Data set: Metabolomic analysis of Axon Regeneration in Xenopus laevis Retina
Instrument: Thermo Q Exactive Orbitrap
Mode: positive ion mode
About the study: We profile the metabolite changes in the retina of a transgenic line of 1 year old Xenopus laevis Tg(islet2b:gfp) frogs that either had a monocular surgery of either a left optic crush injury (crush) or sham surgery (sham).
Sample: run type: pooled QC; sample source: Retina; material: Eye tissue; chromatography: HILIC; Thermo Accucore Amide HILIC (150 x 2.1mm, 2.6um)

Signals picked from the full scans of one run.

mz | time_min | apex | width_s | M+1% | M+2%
179.064 | 1.09 | 2.3e6 | 4 | 11 | -
437.214 | 1.09 | 2.3e6 | 4 | 18 | 11
398.241 | 1.09 | 2.2e6 | 4 | 21 | -
113.108 | 1.09 | 2.1e6 | 4 | - | -
299.121 | 1.09 | 2.1e6 | 4 | - | -
349.183 | 1.09 | 1.8e6 | 4 | 14 | -
360.362 | 1.09 | 1.7e6 | 4 | 30 | -
301.075 | 1.09 | 1.7e6 | 4 | - | -
273.167 | 1.09 | 1.7e6 | 4 | - | -
144.982 | 1.09 | 1.6e6 | 4 | - | -
487.360 | 1.09 | 1.6e6 | 4 | - | -
349.162 | 1.09 | 1.6e6 | 4 | 17 | -
459.329 | 1.09 | 1.6e6 | 4 | 25 | -
95.061 | 1.09 | 1.6e6 | 4 | - | -
453.167 | 1.09 | 1.6e6 | 4 | 23 | -
318.292 | 1.09 | 1.6e6 | 4 | 20 | 31
282.315 | 1.09 | 1.5e6 | 4 | 20 | 20
443.334 | 1.09 | 1.5e6 | 4 | 19 | -
437.193 | 1.09 | 1.5e6 | 4 | 34 | -
87.100 | 1.09 | 1.4e6 | 5 | - | -
460.311 | 1.18 | 2.4e6 | 25 | 19 | 3
102.092 | 1.18 | 1.8e6 | 6 | - | -
217.104 | 1.32 | 3.5e6 | 6 | - | -
104.107 | 1.34 | 5.3e6 | 8 | - | -
205.079 | 1.41 | 1.6e7 | 4 | - | -
198.098 | 1.43 | 4.6e6 | 6 | - | -
393.188 | 1.43 | 1.7e6 | 4 | 17 | -
257.178 | 1.43 | 1.4e6 | 5 | 9 | -
261.131 | 1.44 | 1.7e7 | 4 | 10 | 1
305.157 | 1.44 | 1.4e7 | 5 | 13 | -
217.104 | 1.44 | 1.4e7 | 5 | 8 | -
86.097 | 1.44 | 1.4e7 | 3 | 5 | -
74.097 | 1.44 | 1.3e7 | 4 | - | -
83.061 | 1.44 | 1.3e7 | 5 | - | -
105.043 | 1.44 | 1.1e7 | 3 | 4 | -
102.092 | 1.44 | 6.4e6 | 3 | 6 | -
321.131 | 1.44 | 3.5e6 | 5 | - | -
277.105 | 1.44 | 3.2e6 | 5 | 10 | 6
173.078 | 1.44 | 2.4e6 | 5 | - | -
333.188 | 1.44 | 2.1e6 | 4 | 16 | -
113.108 | 1.44 | 1.9e6 | 5 | - | -
79.990 | 1.44 | 1.9e6 | 3 | - | -
105.111 | 1.44 | 1.8e6 | 3 | - | -
233.078 | 1.44 | 1.7e6 | 5 | - | -
277.114 | 1.44 | 1.7e6 | 10 | - | -
88.113 | 1.44 | 1.5e6 | 3 | - | -
74.097 | 1.46 | 2.5e6 | 4 | - | -
74.097 | 1.49 | 2.3e7 | 5 | - | -
256.175 | 1.49 | 1.6e7 | 6 | - | -
212.149 | 1.49 | 1.1e7 | 5 | - | -
195.123 | 1.49 | 8.3e6 | 5 | 8 | -
133.076 | 1.49 | 7.0e6 | 3 | - | -
240.180 | 1.49 | 6.5e6 | 6 | - | -
284.206 | 1.49 | 6.0e6 | 5 | 13 | -
146.117 | 1.49 | 4.1e6 | 3 | 8 | -
83.061 | 1.55 | 1.2e7 | 4 | - | -
104.107 | 1.63 | 1.3e7 | 5 | - | -
81.045 | 1.63 | 3.7e6 | 4 | - | -
280.096 | 1.63 | 3.1e6 | 9 | - | -
95.061 | 1.63 | 3.0e6 | 5 | - | -
460.269 | 1.63 | 2.4e6 | 5 | - | -
86.097 | 1.70 | 6.9e6 | 4 | - | -
102.092 | 1.70 | 3.1e6 | 8 | - | -
284.331 | 1.72 | 1.4e8 | 3 | 21 | 2
104.107 | 1.72 | 7.2e7 | 4 | 6 | -
279.093 | 1.72 | 4.1e7 | 3 | - | -
83.061 | 1.72 | 2.2e7 | 8 | 4 | -
217.105 | 1.72 | 2.2e7 | 3 | 9 | -
261.131 | 1.72 | 2.1e7 | 3 | 10 | -
344.228 | 1.72 | 2.0e7 | 3 | 14 | 2
305.157 | 1.72 | 1.8e7 | 3 | 12 | -
300.202 | 1.72 | 1.8e7 | 3 | 12 | -
256.175 | 1.72 | 1.7e7 | 3 | 10 | -
388.254 | 1.72 | 1.5e7 | 4 | 15 | 2
304.300 | 1.72 | 1.5e7 | 3 | 21 | 2
332.331 | 1.72 | 1.5e7 | 3 | 25 | 3
256.300 | 1.72 | 1.4e7 | 3 | 17 | -
349.183 | 1.72 | 1.3e7 | 3 | 14 | -
105.043 | 1.72 | 1.1e7 | 3 | 3 | -
146.118 | 1.72 | 1.0e7 | 3 | 7 | -
195.123 | 1.72 | 1.0e7 | 3 | 8 | -
212.149 | 1.72 | 1.0e7 | 3 | 9 | -
432.280 | 1.72 | 9.6e6 | 4 | 17 | 2
298.310 | 1.72 | 9.2e6 | 3 | 21 | -
263.089 | 1.72 | 8.7e6 | 3 | 18 | 3
393.209 | 1.72 | 8.0e6 | 3 | 16 | -
133.076 | 1.72 | 7.9e6 | 3 | 6 | -
180.059 | 1.72 | 7.2e6 | 3 | 7 | 3
273.167 | 1.72 | 6.6e6 | 3 | 10 | -
239.149 | 1.72 | 6.6e6 | 3 | 10 | -
240.180 | 1.72 | 6.4e6 | 3 | 10 | -
365.157 | 1.72 | 5.6e6 | 3 | 13 | 6
328.233 | 1.72 | 5.4e6 | 3 | 12 | -
95.061 | 1.72 | 5.3e6 | 4 | 4 | -
372.259 | 1.72 | 5.1e6 | 3 | 17 | -
409.183 | 1.72 | 5.1e6 | 3 | 17 | 6
476.306 | 1.72 | 4.9e6 | 5 | 22 | -
113.108 | 1.72 | 4.8e6 | 3 | - | -
300.326 | 1.72 | 4.5e6 | 3 | 18 | -
321.131 | 1.72 | 4.1e6 | 3 | 13 | 8
437.236 | 1.72 | 4.0e6 | 3 | 18 | -
198.098 | 1.72 | 3.9e6 | 3 | - | -
123.079 | 1.72 | 3.9e6 | 4 | - | -
277.105 | 1.72 | 3.8e6 | 3 | 11 | 10
352.182 | 1.72 | 3.5e6 | 4 | 23 | -
251.185 | 1.72 | 3.5e6 | 3 | 12 | -
453.209 | 1.72 | 3.4e6 | 3 | 19 | 7
353.145 | 1.72 | 3.3e6 | 3 | 25 | -
277.114 | 1.72 | 3.2e6 | 3 | 21 | -
125.108 | 1.72 | 3.2e6 | 3 | - | -
301.075 | 1.72 | 2.8e6 | 3 | 18 | -
318.292 | 1.72 | 2.7e6 | 3 | 20 | 26
282.316 | 1.72 | 2.5e6 | 3 | 19 | 14
144.982 | 1.72 | 2.5e6 | 3 | - | -
360.362 | 1.72 | 2.5e6 | 3 | 25 | -
233.079 | 1.72 | 2.4e6 | 3 | - | -
88.113 | 1.72 | 2.4e6 | 3 | - | -
233.201 | 1.72 | 2.2e6 | 3 | 16 | -
331.209 | 1.72 | 2.1e6 | 3 | 17 | -
173.079 | 1.72 | 2.0e6 | 3 | - | -
79.990 | 1.72 | 2.0e6 | 3 | - | -
206.083 | 1.72 | 2.0e6 | 3 | - | -
100.113 | 1.72 | 1.9e6 | 3 | - | -
75.101 | 1.72 | 1.9e6 | 3 | - | -
377.214 | 1.72 | 1.8e6 | 3 | 17 | -
481.262 | 1.72 | 1.8e6 | 3 | 21 | -
497.236 | 1.72 | 1.7e6 | 4 | 20 | -
283.175 | 1.72 | 1.7e6 | 3 | - | -
228.269 | 1.72 | 1.6e6 | 3 | 14 | -
333.188 | 1.72 | 1.6e6 | 3 | - | -
102.128 | 1.72 | 1.4e6 | 4 | - | -
393.188 | 1.72 | 1.4e6 | 5 | - | -
104.107 | 1.77 | 1.8e7 | 5 | - | -
86.097 | 1.77 | 5.8e6 | 4 | - | -
102.092 | 1.77 | 2.8e6 | 5 | - | -
81.045 | 1.77 | 2.3e6 | 4 | - | -
74.097 | 1.79 | 1.6e7 | 15 | - | -
205.079 | 1.79 | 5.0e6 | 4 | - | -
324.151 | 1.79 | 4.1e6 | 5 | 22 | -
280.096 | 1.79 | 2.3e6 | 4 | - | -
104.107 | 1.81 | 1.0e7 | 6 | - | -
81.045 | 1.86 | 1.7e6 | 7 | - | -
83.061 | 1.91 | 1.3e7 | 4 | - | -
284.331 | 1.97 | 4.8e7 | 4 | - | -
83.061 | 1.97 | 2.8e7 | 3 | - | -
279.093 | 1.97 | 1.7e7 | 4 | 19 | 2
104.107 | 1.97 | 9.0e6 | 4 | - | -
324.150 | 1.97 | 5.8e6 | 4 | - | -
205.079 | 1.97 | 5.7e6 | 4 | - | -
316.211 | 1.97 | 4.2e6 | 4 | - | -
240.180 | 1.97 | 2.6e6 | 4 | - | -
180.059 | 1.97 | 2.1e6 | 4 | - | -
195.122 | 1.97 | 1.9e6 | 4 | - | -
133.076 | 1.97 | 1.6e6 | 4 | - | -
83.061 | 2.04 | 2.0e7 | 4 | - | -
74.097 | 2.05 | 6.8e6 | 7 | - | -
104.107 | 2.07 | 7.3e6 | 6 | - | -
81.045 | 2.07 | 4.2e6 | 9 | 4 | -
83.061 | 2.09 | 3.2e7 | 5 | - | -
83.061 | 2.14 | 2.9e7 | 4 | - | -
83.061 | 2.16 | 1.9e7 | 4 | - | -
83.061 | 2.18 | 3.5e7 | 5 | - | -
74.097 | 2.21 | 1.3e7 | 12 | - | -
102.092 | 2.21 | 3.4e6 | 8 | 6 | -
263.088 | 2.21 | 1.4e6 | 8 | 19 | -
284.330 | 2.23 | 3.5e7 | 9 | - | -
256.299 | 2.23 | 2.9e6 | 9 | 17 | -
104.107 | 2.25 | 1.3e7 | 9 | 5 | -
81.045 | 2.25 | 4.9e6 | 7 | - | -
95.061 | 2.25 | 4.6e6 | 13 | - | -
316.211 | 2.25 | 3.1e6 | 7 | - | -
123.079 | 2.25 | 2.9e6 | 9 | - | -
256.175 | 2.25 | 1.7e6 | 7 | 11 | -
83.061 | 2.26 | 4.0e7 | 5 | 3 | -
83.061 | 2.37 | 3.9e7 | 5 | - | -
81.045 | 2.37 | 5.4e6 | 9 | - | -
95.061 | 2.37 | 4.4e6 | 9 | - | -
83.061 | 2.38 | 4.6e7 | 3 | - | -
83.061 | 2.44 | 3.6e7 | 3 | - | -
83.061 | 2.47 | 3.3e7 | 6 | - | -
83.061 | 2.49 | 4.0e7 | 4 | - | -
284.331 | 2.52 | 1.2e8 | 4 | 21 | 2
83.061 | 2.52 | 5.5e7 | 4 | - | -
332.331 | 2.52 | 4.9e7 | 4 | 25 | 3
74.097 | 2.52 | 3.6e7 | 4 | 4 | -
279.093 | 2.52 | 3.1e7 | 4 | 19 | 2
104.107 | 2.52 | 1.9e7 | 5 | 6 | -
304.299 | 2.52 | 1.8e7 | 4 | 23 | 2
337.240 | 2.52 | 1.8e7 | 4 | 10 | -
360.362 | 2.52 | 1.2e7 | 4 | 25 | 3
256.300 | 2.52 | 1.1e7 | 4 | 16 | -
298.310 | 2.52 | 9.6e6 | 4 | 21 | 2
146.117 | 2.52 | 9.3e6 | 4 | 6 | -
316.211 | 2.52 | 9.2e6 | 5 | 16 | -
324.151 | 2.52 | 8.8e6 | 4 | 24 | 2
95.061 | 2.52 | 7.2e6 | 6 | - | -
352.182 | 2.52 | 7.1e6 | 4 | 24 | 2
205.079 | 2.52 | 6.9e6 | 4 | 11 | 3
263.089 | 2.52 | 6.0e6 | 4 | 17 | 4
300.326 | 2.52 | 5.2e6 | 4 | 22 | -
344.227 | 2.52 | 4.9e6 | 4 | 12 | -
300.201 | 2.52 | 4.7e6 | 4 | 11 | -
261.131 | 2.52 | 4.4e6 | 4 | 9 | -
217.105 | 2.52 | 4.4e6 | 4 | 9 | -
123.079 | 2.52 | 4.4e6 | 19 | - | -
305.157 | 2.52 | 4.3e6 | 4 | 13 | -
256.175 | 2.52 | 4.0e6 | 4 | 11 | -
273.167 | 2.52 | 3.8e6 | 4 | 15 | -
388.254 | 2.52 | 3.5e6 | 4 | 16 | -
318.292 | 2.52 | 3.3e6 | 4 | 21 | 25
282.315 | 2.52 | 3.0e6 | 4 | 20 | 22
353.145 | 2.52 | 3.0e6 | 4 | 26 | -
212.149 | 2.52 | 3.0e6 | 4 | 9 | -
125.107 | 2.52 | 2.7e6 | 4 | 9 | -
346.310 | 2.52 | 2.7e6 | 4 | 24 | -
195.123 | 2.52 | 2.6e6 | 4 | 6 | -
240.180 | 2.52 | 2.4e6 | 4 | 14 | -
277.114 | 2.52 | 2.4e6 | 4 | 21 | -
368.425 | 2.52 | 2.4e6 | 4 | 28 | -
113.108 | 2.52 | 2.3e6 | 4 | 7 | -
349.183 | 2.52 | 2.3e6 | 4 | 19 | -
180.059 | 2.52 | 2.2e6 | 4 | 6 | -
432.280 | 2.52 | 2.1e6 | 4 | 22 | -
132.102 | 2.52 | 2.0e6 | 4 | - | -
251.185 | 2.52 | 2.0e6 | 4 | 14 | -
133.076 | 2.52 | 1.8e6 | 4 | 7 | -
233.201 | 2.52 | 1.8e6 | 4 | 13 | -
328.233 | 2.52 | 1.7e6 | 4 | 13 | 10
393.209 | 2.52 | 1.7e6 | 4 | 17 | -
268.211 | 2.52 | 1.5e6 | 4 | 13 | -
372.259 | 2.52 | 1.5e6 | 4 | 13 | -
81.045 | 2.54 | 7.6e6 | 14 | - | -
82.053 | 2.54 | 2.7e6 | 8 | 6 | -
83.061 | 2.59 | 3.6e7 | 4 | - | -
284.331 | 2.63 | 6.6e7 | 4 | 20 | -
83.061 | 2.63 | 5.2e7 | 6 | 4 | -
105.043 | 2.63 | 8.1e6 | 4 | 4 | -
102.092 | 2.63 | 7.8e6 | 4 | 5 | -
256.299 | 2.63 | 5.5e6 | 7 | 19 | -
298.310 | 2.63 | 5.0e6 | 7 | 18 | -
146.117 | 2.63 | 4.0e6 | 4 | - | -
300.326 | 2.63 | 3.0e6 | 7 | 22 | -
87.092 | 2.63 | 2.9e6 | 20 | - | -
263.088 | 2.63 | 2.4e6 | 4 | - | -
305.156 | 2.63 | 2.3e6 | 4 | 9 | -
217.104 | 2.63 | 2.0e6 | 4 | 6 | -
261.130 | 2.63 | 2.0e6 | 4 | 13 | -
273.167 | 2.63 | 1.9e6 | 4 | 12 | -
79.990 | 2.63 | 1.7e6 | 4 | - | -
346.310 | 2.63 | 1.7e6 | 7 | - | -
282.315 | 2.63 | 1.6e6 | 4 | 20 | 5
318.292 | 2.63 | 1.6e6 | 7 | 23 | 35
349.183 | 2.63 | 1.4e6 | 4 | 13 | -
83.061 | 2.66 | 5.4e7 | 6 | 4 | -
95.061 | 2.66 | 5.2e6 | 7 | - | -
82.053 | 2.66 | 2.3e6 | 5 | 12 | -
284.331 | 2.68 | 6.5e7 | 4 | - | -
836.521 | 2.68 | 3.8e6 | 13 | 57 | -
272.258 | 2.68 | 1.8e6 | 6 | 19 | -
74.097 | 2.70 | 1.7e7 | 3 | - | -
137.046 | 2.70 | 6.2e6 | 5 | - | -
81.045 | 2.72 | 8.0e6 | 9 | - | -
154.072 | 2.77 | 2.7e6 | 6 | - | -
838.537 | 2.77 | 1.8e6 | 6 | 61 | 15
83.061 | 2.79 | 5.7e7 | 4 | - | -
137.046 | 2.80 | 1.3e7 | 5 | - | -
86.097 | 2.80 | 6.5e6 | 4 | - | -
102.092 | 2.80 | 4.5e6 | 4 | 5 | -
105.043 | 2.80 | 3.8e6 | 5 | - | -
146.117 | 2.80 | 3.0e6 | 5 | - | -
263.088 | 2.80 | 1.6e6 | 4 | 17 | -
81.045 | 2.82 | 9.4e6 | 5 | - | -
83.061 | 2.84 | 7.6e7 | 6 | - | -
83.061 | 2.86 | 5.8e7 | 4 | - | -
74.097 | 2.89 | 1.4e7 | 4 | - | -
86.097 | 2.89 | 3.2e6 | 4 | - | -
105.043 | 2.89 | 2.2e6 | 4 | - | -
74.097 | 2.93 | 1.2e7 | 4 | - | -
284.331 | 2.96 | 8.5e7 | 5 | 20 | 2
74.097 | 2.96 | 2.5e7 | 5 | - | -
332.330 | 2.96 | 1.4e7 | 5 | 25 | 3
279.093 | 2.96 | 1.3e7 | 10 | - | -
104.107 | 2.96 | 9.5e6 | 4 | 5 | -
304.299 | 2.96 | 9.0e6 | 16 | 22 | 2
256.299 | 2.96 | 6.7e6 | 17 | 19 | -
298.310 | 2.96 | 5.6e6 | 17 | 20 | -
86.097 | 2.96 | 5.3e6 | 4 | - | -
154.072 | 2.96 | 4.2e6 | 9 | 5 | -
300.325 | 2.96 | 3.5e6 | 22 | 20 | -
102.092 | 2.96 | 3.5e6 | 4 | 6 | -
105.043 | 2.96 | 3.0e6 | 4 | 5 | -
360.362 | 2.96 | 3.0e6 | 15 | 27 | -
146.117 | 2.96 | 2.5e6 | 4 | 8 | -
178.072 | 2.96 | 2.5e6 | 26 | - | -
318.292 | 2.96 | 1.9e6 | 17 | 19 | 40
282.191 | 2.96 | 1.5e6 | 5 | 14 | -
344.227 | 2.96 | 1.5e6 | 20 | 15 | -
137.046 | 2.98 | 2.2e7 | 9 | 5 | -
81.045 | 2.98 | 1.0e7 | 6 | - | -
182.103 | 2.98 | 5.3e6 | 28 | - | -
95.061 | 3.01 | 1.3e7 | 18 | - | -
878.567 | 3.01 | 2.9e6 | 4 | 58 | -
74.097 | 3.03 | 1.9e7 | 6 | - | -
154.072 | 3.03 | 2.3e6 | 15 | - | -
83.061 | 3.08 | 1.1e8 | 17 | - | -
284.331 | 3.08 | 6.3e7 | 12 | 20 | -
74.097 | 3.08 | 1.6e7 | 5 | - | -
81.045 | 3.08 | 1.3e7 | 7 | - | -
74.097 | 3.12 | 1.7e7 | 7 | - | -
137.046 | 3.14 | 1.3e7 | 9 | - | -
279.093 | 3.14 | 1.1e7 | 9 | 23 | 2
324.150 | 3.14 | 3.9e6 | 24 | 21 | -
352.182 | 3.14 | 2.5e6 | 17 | 20 | -
166.072 | 3.14 | 2.3e6 | 16 | 7 | -
130.159 | 3.14 | 2.0e6 | 16 | 8 | -
348.210 | 3.15 | 2.1e6 | 16 | 19 | 5
83.061 | 3.17 | 1.1e8 | 6 | - | -
81.045 | 3.17 | 1.5e7 | 8 | - | -
114.066 | 3.17 | 1.9e6 | 17 | - | -
83.061 | 3.20 | 1.1e8 | 4 | - | -
95.061 | 3.20 | 1.2e7 | 3 | - | -
732.552 | 3.20 | 9.1e6 | 4 | 46 | -
123.079 | 3.20 | 5.8e6 | 19 | - | -
81.045 | 3.22 | 1.5e7 | 5 | - | -
74.097 | 3.22 | 1.4e7 | 4 | - | -
95.061 | 3.22 | 1.1e7 | 4 | - | -
82.053 | 3.22 | 6.8e6 | 86 | 5 | -
83.061 | 3.24 | 1.0e8 | 5 | - | -
878.567 | 3.24 | 5.0e6 | 19 | 56 | -
272.185 | 3.24 | 1.5e6 | 21 | 17 | -
74.097 | 3.26 | 1.3e7 | 8 | - | -
806.568 | 3.27 | 1.2e7 | 19 | 50 | 9
804.552 | 3.27 | 3.3e6 | 19 | 54 | -
832.583 | 3.27 | 3.2e6 | 18 | 54 | -
74.097 | 3.29 | 1.5e7 | 4 | - | -
248.221 | 3.29 | 2.6e6 | 6 | - | -
834.599 | 3.31 | 6.6e6 | 18 | 54 | 14
123.079 | 3.33 | 6.0e6 | 9 | 7 | -
780.552 | 3.36 | 2.3e6 | 18 | - | -
83.061 | 3.40 | 1.1e8 | 9 | - | -
81.045 | 3.40 | 1.5e7 | 6 | - | -
760.584 | 3.40 | 9.7e6 | 17 | 49 | 13
732.552 | 3.40 | 9.6e6 | 16 | 43 | 5
100.112 | 3.40 | 9.2e6 | 19 | - | -
758.568 | 3.40 | 3.2e6 | 15 | 42 | -
74.097 | 3.45 | 1.4e7 | 30 | - | -
138.066 | 3.45 | 1.6e6 | 117 | - | -
734.569 | 3.45 | 1.5e6 | 15 | 53 | 13
81.045 | 3.47 | 1.6e7 | 16 | - | -
123.079 | 3.47 | 5.8e6 | 34 | - | -
83.061 | 3.48 | 1.1e8 | 8 | - | -
248.221 | 3.48 | 2.4e6 | 14 | 14 | -
100.112 | 3.52 | 1.3e7 | 7 | - | -
526.292 | 3.55 | 4.1e7 | 23 | - | -
502.292 | 3.55 | 2.5e6 | 22 | 25 | 5
83.061 | 3.61 | 1.2e8 | 9 | - | -
527.295 | 3.61 | 1.2e7 | 22 | 16 | -
81.045 | 3.64 | 1.6e7 | 19 | 4 | -
95.061 | 3.64 | 1.3e7 | 8 | 7 | -
279.093 | 3.66 | 7.3e6 | 17 | - | -
500.276 | 3.66 | 2.4e6 | 24 | 27 | -
205.079 | 3.66 | 1.6e6 | 4 | - | -
329.315 | 3.68 | 3.7e6 | 20 | 18 | 2
102.128 | 3.68 | 3.5e6 | 3 | - | -
83.061 | 3.69 | 1.2e8 | 6 | 4 | -
83.061 | 3.73 | 1.1e8 | 4 | 5 | -
568.339 | 3.75 | 8.4e7 | 20 | 33 | 6
100.112 | 3.75 | 1.7e7 | 12 | 6 | -
544.339 | 3.75 | 6.3e6 | 20 | 33 | -
301.284 | 3.75 | 5.6e6 | 14 | 18 | 2
141.138 | 3.75 | 2.7e6 | 48 | 10 | -
87.092 | 3.75 | 2.4e6 | 113 | - | -
570.354 | 3.75 | 2.0e6 | 20 | 43 | 6
83.061 | 3.76 | 1.1e8 | 3 | 5 | -
83.061 | 3.82 | 1.2e8 | 12 | - | -
522.354 | 3.87 | 2.8e7 | 21 | 28 | -
100.112 | 3.87 | 1.7e7 | 15 | - | -
542.323 | 3.87 | 6.9e6 | 21 | - | -
520.339 | 3.87 | 2.8e6 | 20 | 29 | -
95.061 | 3.89 | 1.1e7 | 5 | - | -
102.128 | 3.90 | 2.5e7 | 6 | 0 | -
496.339 | 3.92 | 1.8e7 | 19 | 27 | 4
494.323 | 3.92 | 1.6e7 | 19 | 26 | 4
543.326 | 3.92 | 2.1e6 | 20 | - | -
152.056 | 3.94 | 7.6e6 | 5 | 6 | -
102.128 | 3.96 | 2.7e7 | 5 | 0 | -
118.123 | 3.96 | 3.3e6 | 4 | - | -
97.040 | 3.96 | 3.3e6 | 114 | 5 | -
103.131 | 3.96 | 1.6e6 | 24 | - | -
83.061 | 3.97 | 1.1e8 | 4 | - | -
81.045 | 3.97 | 1.5e7 | 8 | 5 | 2
113.107 | 3.97 | 3.4e6 | 6 | - | -
158.154 | 3.97 | 2.1e6 | 18 | 11 | -
202.180 | 3.99 | 3.3e6 | 3 | - | -
83.061 | 4.01 | 1.0e8 | 4 | - | -
102.128 | 4.01 | 2.3e7 | 4 | - | -
74.097 | 4.01 | 1.6e7 | 7 | - | -
95.061 | 4.04 | 1.2e7 | 12 | 6 | -
123.079 | 4.04 | 5.1e6 | 19 | - | -
102.092 | 4.04 | 2.7e6 | 46 | 6 | -
